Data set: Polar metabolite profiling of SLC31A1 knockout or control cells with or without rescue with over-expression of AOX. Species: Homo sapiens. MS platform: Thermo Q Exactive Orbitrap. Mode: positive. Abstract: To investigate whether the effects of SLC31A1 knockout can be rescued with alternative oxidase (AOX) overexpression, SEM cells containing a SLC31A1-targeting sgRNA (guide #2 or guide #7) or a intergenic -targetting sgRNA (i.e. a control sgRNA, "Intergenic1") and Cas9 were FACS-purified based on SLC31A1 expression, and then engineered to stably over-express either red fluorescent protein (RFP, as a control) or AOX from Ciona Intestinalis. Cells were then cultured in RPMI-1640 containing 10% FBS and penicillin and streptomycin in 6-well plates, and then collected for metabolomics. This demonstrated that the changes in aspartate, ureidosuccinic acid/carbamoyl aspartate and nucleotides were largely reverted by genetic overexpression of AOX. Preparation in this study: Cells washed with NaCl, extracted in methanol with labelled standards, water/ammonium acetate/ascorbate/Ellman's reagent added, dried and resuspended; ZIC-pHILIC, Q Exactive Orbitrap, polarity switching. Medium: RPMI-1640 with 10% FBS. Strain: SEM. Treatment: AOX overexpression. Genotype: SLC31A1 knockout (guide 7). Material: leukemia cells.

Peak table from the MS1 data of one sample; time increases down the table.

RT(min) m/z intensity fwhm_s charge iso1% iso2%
12.69 394.096 5.9e4 17 - - -
12.69 598.067 5.1e4 12 - - -
12.69 539.086 3.6e4 37 - - -
12.69 591.116 2.5e4 31 - - -
12.72 331.029 1.3e5 17 1 16 -
12.72 214.180 3.2e4 274 - - -
12.72 470.039 3.2e4 15 - - -
12.72 408.977 2.5e4 14 - - -
12.74 393.003 1.2e5 19 - - -
12.74 534.131 8.2e4 35 - - -
12.74 481.081 5.4e4 28 - - -
12.74 709.642 3.9e4 26 - - -
12.74 369.053 3.8e4 11 - - -
12.74 294.227 3.2e4 358 - - -
12.77 347.071 1.6e5 14 - - -
12.77 535.093 3.7e4 46 - - -
12.77 382.097 2.6e4 6 - - -
12.80 230.113 2.9e5 125 - - -
12.80 387.053 3.0e4 69 - - -
12.80 276.993 2.4e4 11 - - -
12.82 520.105 1.5e5 22 1 39 -
12.82 557.072 3.2e4 31 - - -
12.82 140.126 3.2e4 185 - - -
12.85 144.102 7.3e4 29 - - -
12.85 462.087 2.4e4 23 - - -
12.85 628.130 2.4e4 26 - - -
12.87 161.129 1.9e5 23 - - -
12.87 556.140 6.9e4 26 - - -
12.87 231.117 3.0e4 91 - - -
12.90 552.120 3.9e4 59 - - -
12.90 549.109 3.3e4 119 - - -
12.90 313.066 2.4e4 39 - - -
12.92 600.140 3.7e4 89 - - -
12.92 101.067 3.6e4 57 - - -
12.92 116.107 3.0e4 192 - - -
12.95 172.982 8.9e4 20 - - -
12.95 455.080 3.8e4 15 - - -
12.95 561.099 3.1e4 65 - - -
12.95 547.093 2.7e4 69 - - -
12.98 356.081 1.4e5 17 1 15 -
12.98 533.114 4.2e4 19 - - -
12.98 102.068 4.1e4 48 - - -
12.98 377.010 3.7e4 12 - - -
12.98 457.058 3.6e4 31 - - -
12.98 384.112 3.0e4 12 - - -
12.98 362.040 2.5e4 11 - - -
12.98 190.993 2.4e4 19 - - -
13.00 339.054 1.5e5 15 - - -
13.00 313.151 6.1e4 48 - - -
13.00 373.037 3.9e4 34 - - -
13.00 200.165 2.7e4 323 - - -
13.00 993.300 2.4e4 22 - - -
13.00 612.136 2.4e4 29 - - -
13.03 514.104 3.3e4 125 - - -
13.03 491.064 3.0e4 94 - - -
13.03 386.092 2.6e4 22 - - -
13.03 214.009 2.4e4 19 - - -
13.05 391.047 5.3e4 17 - - -
13.05 156.138 3.2e4 341 - - -
13.05 678.124 2.9e4 12 - - -
13.05 178.036 2.9e4 338 - - -
13.05 233.041 2.9e4 15 - - -
13.10 234.982 1.2e5 15 - - -
13.10 221.003 3.1e4 25 - - -
13.10 194.964 3.1e4 14 - - -
13.10 153.091 3.0e4 223 - - -
13.10 256.964 2.8e4 19 - - -
13.10 710.501 2.7e4 9 - - -
13.13 988.641 3.1e4 9 - - -
13.18 338.071 1.4e5 19 1 17 -
13.18 343.026 9.8e4 15 - - -
13.18 142.123 2.8e4 284 - - -
13.21 406.096 5.2e4 22 - - -
13.23 204.106 4.0e4 66 - - -
13.23 411.052 3.6e4 14 - - -
13.26 557.073 2.9e4 25 - - -
13.28 489.086 4.2e4 17 - - -
13.31 988.934 2.8e4 12 - - -
13.34 665.126 3.1e5 9 1 24 -
13.34 194.045 1.6e5 12 - - -
13.34 276.071 1.6e5 12 - - -
13.34 347.071 1.1e5 14 1 20 -
13.34 286.055 1.1e5 11 - - -
13.34 385.071 5.4e4 15 - - -
13.34 388.022 3.5e4 14 - - -
13.34 654.128 3.3e4 17 - - -
13.34 166.050 2.9e4 17 - - -
13.34 993.903 2.8e4 14 - - -
13.34 407.054 2.7e4 9 - - -
13.34 176.034 2.6e4 11 - - -
13.34 129.018 2.4e4 12 - - -
13.34 362.029 2.4e4 9 - - -
13.36 366.039 1.8e5 12 1 13 -
13.36 212.055 1.1e5 12 - - -
13.36 258.061 8.3e4 14 - - -
13.36 380.129 4.2e4 11 - - -
13.36 240.050 3.8e4 12 - - -
13.36 988.760 3.6e4 28 - - -
13.36 339.102 3.3e4 12 - - -
13.36 382.014 3.2e4 14 - - -
13.36 461.054 3.0e4 49 - - -
13.36 422.035 2.6e4 19 - - -
13.36 192.131 2.6e4 219 - - -
13.39 186.197 3.0e4 178 - - -
13.39 101.074 2.7e4 25 - - -
13.41 988.524 2.9e4 15 - - -
13.41 828.419 2.6e4 22 - - -
13.41 365.007 2.6e4 32 - - -
13.41 403.048 2.6e4 29 - - -
13.41 443.042 2.4e4 36 - - -
13.41 120.056 2.3e4 138 - - -
13.44 456.098 7.3e4 17 - - -
13.44 481.082 7.1e4 19 - - -
13.44 503.064 5.7e4 88 - - -
13.57 147.113 2.8e5 23 - - -
13.57 154.130 2.7e4 20 - - -
13.57 391.048 2.5e4 25 - - -
13.59 221.003 9.0e4 6 - - -
13.59 246.181 8.0e4 22 - - -
13.59 459.074 6.2e4 63 - - -
13.59 249.108 6.1e4 6 - - -
13.59 137.117 3.8e4 22 - - -
13.62 130.086 3.7e5 23 1 7 -
13.62 154.124 9.0e4 23 - - -
13.62 199.091 5.1e4 22 - - -
13.62 136.100 4.7e4 23 - - -
13.65 84.081 2.4e4 46 - - -
13.67 412.071 5.7e4 17 - - -
13.67 90.094 4.2e4 20 - - -
13.70 366.065 3.2e5 19 1 17 -
13.70 371.021 1.6e5 20 1 16 -
13.70 331.029 3.0e4 20 - - -
13.70 313.019 2.4e4 15 - - -
13.70 531.098 2.3e4 53 - - -
13.72 393.003 4.8e4 19 - - -
13.72 394.096 3.3e4 12 - - -
13.75 386.995 4.2e4 15 - - -
13.75 432.097 2.6e4 15 - - -
13.75 828.085 2.5e4 19 - - -
13.75 407.042 2.3e4 33 - - -
13.78 349.039 6.9e4 22 - - -
13.80 628.131 2.4e4 51 - - -
13.83 396.075 3.0e4 34 - - -
13.83 219.097 2.8e4 101 - - -
13.85 714.721 3.8e4 15 - - -
13.85 779.604 3.4e4 36 - - -
13.88 401.031 5.0e4 25 - - -
13.90 560.107 6.6e4 22 - - -
13.90 281.029 3.7e4 25 - - -
13.93 343.026 8.2e4 12 - - -
13.93 165.051 3.4e4 309 - - -
13.93 478.082 2.4e4 23 - - -
13.96 779.421 6.0e4 12 - - -
13.96 321.044 4.9e4 14 - - -
13.96 857.361 3.8e4 8 - - -
13.96 207.018 2.7e4 251 - - -
13.96 565.062 2.4e4 15 - - -
13.96 489.086 2.4e4 25 - - -
13.98 714.638 6.0e4 17 - - -
13.98 496.093 2.4e4 56 - - -
14.01 70.065 1.0e5 9 - - -
14.01 709.786 3.0e4 45 - - -
14.01 779.694 3.0e4 45 - - -
14.01 119.090 2.5e4 303 - - -
14.03 75.075 4.3e4 9 - - -
14.03 484.092 2.6e4 29 - - -
14.06 175.111 2.0e5 25 - - -
14.06 175.056 6.8e4 19 - - -
14.06 714.889 6.5e4 11 - - -
14.06 175.129 5.1e4 26 - - -
14.06 187.131 4.7e4 23 - - -
14.06 714.805 4.4e4 31 - - -
14.06 627.117 3.7e4 15 - - -
14.06 710.073 3.6e4 29 - - -
14.06 238.115 3.0e4 23 - - -
14.06 185.165 2.5e4 149 - - -
14.06 159.157 2.3e4 118 - - -
14.08 197.101 3.1e5 23 - - -
14.08 130.098 2.4e5 25 1 9 -
14.08 207.109 1.3e5 23 - - -
14.08 175.125 1.3e5 22 - - -
14.08 167.104 1.0e5 22 - - -
14.08 248.124 6.3e4 102 - - -
14.08 175.059 5.7e4 11 - - -
14.08 179.091 3.9e4 22 - - -
14.08 185.062 2.3e4 19 - - -
14.11 175.127 1.9e5 23 - - -
14.11 184.130 1.5e5 23 - - -
14.11 219.083 1.2e5 20 - - -
14.11 116.071 1.0e5 29 - - -
14.11 175.109 9.4e4 20 - - -
14.11 175.182 6.2e4 15 - - -
14.11 175.131 5.2e4 20 - - -
14.11 229.091 5.1e4 22 - - -
14.11 218.186 4.3e4 34 - - -
14.11 185.134 4.2e4 33 - - -
14.11 185.116 3.4e4 14 - - -
14.11 212.212 3.3e4 138 - - -
14.11 213.075 2.8e4 20 - - -
14.11 126.128 2.6e4 164 - - -
